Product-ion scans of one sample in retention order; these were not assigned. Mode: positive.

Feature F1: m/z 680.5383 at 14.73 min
strong (>30%): 350.2584 353.2663
medium (5-30%): 231.1434 350.7603 351.2619 354.2702 515.3959 515.8978
weak (<5%): 387.2423 516.3992

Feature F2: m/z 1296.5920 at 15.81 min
strong (>30%): 659.2870 660.2902 1296.5844
medium (5-30%): 637.3054 661.2935 977.4345 977.9361 978.4380 1293.0842 1293.5824

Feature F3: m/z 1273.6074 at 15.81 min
strong (>30%): 637.3057 638.3085 1273.5999
medium (5-30%): 581.2432 639.3124
weak (<5%): 582.2469

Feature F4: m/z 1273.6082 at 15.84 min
strong (>30%): 637.3063 638.3094 1273.6016
medium (5-30%): 581.2441 639.3116
weak (<5%): 582.2467

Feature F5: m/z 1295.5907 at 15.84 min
strong (>30%): 659.2878 660.2918 1295.5828
medium (5-30%): 637.3073 661.2943 977.4359 977.9377 978.4384 1293.0868 1293.6007

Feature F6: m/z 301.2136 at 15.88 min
strong (>30%): 301.2116
medium (5-30%): 258.2525
weak (<5%): 172.0764 173.0840

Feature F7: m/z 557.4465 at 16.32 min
strong (>30%): 112.0282 245.1595 378.2892 378.7908 557.4412
medium (5-30%): 131.0017 223.0497 323.2268 341.2368 415.2723

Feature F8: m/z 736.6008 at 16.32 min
strong (>30%): 378.2890 381.2972
medium (5-30%): 378.7904 382.3000 557.4413 557.9438 558.4443
weak (<5%): 245.1589 379.2934

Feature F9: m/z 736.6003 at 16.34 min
strong (>30%): 381.2978
medium (5-30%): 378.2894 378.7911 382.3017 557.4418 557.9437 558.4435
weak (<5%): 245.1592 379.2942

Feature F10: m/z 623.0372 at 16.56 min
strong (>30%): 477.9925 540.0073 623.0315

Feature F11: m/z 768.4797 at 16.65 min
strong (>30%): 85.0293 129.0549 147.0654 195.1764 213.1862 293.1230 457.3882 458.3931 479.3687 768.4782

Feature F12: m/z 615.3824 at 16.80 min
strong (>30%): 300.1963
medium (5-30%): 299.1896 301.2001 597.3676
weak (<5%): 187.0620 188.0714 216.0656 256.1694 302.2015 598.3685

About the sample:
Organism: Burkholderia
MS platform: impact
This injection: strain: Burkholderia multivorans CF-1; extract: ethyl acetate; time: 48 h; medium: LB
Dataset: Burkholderia trimethoprim LB
Tags: Burkholderia, Trimethoprim
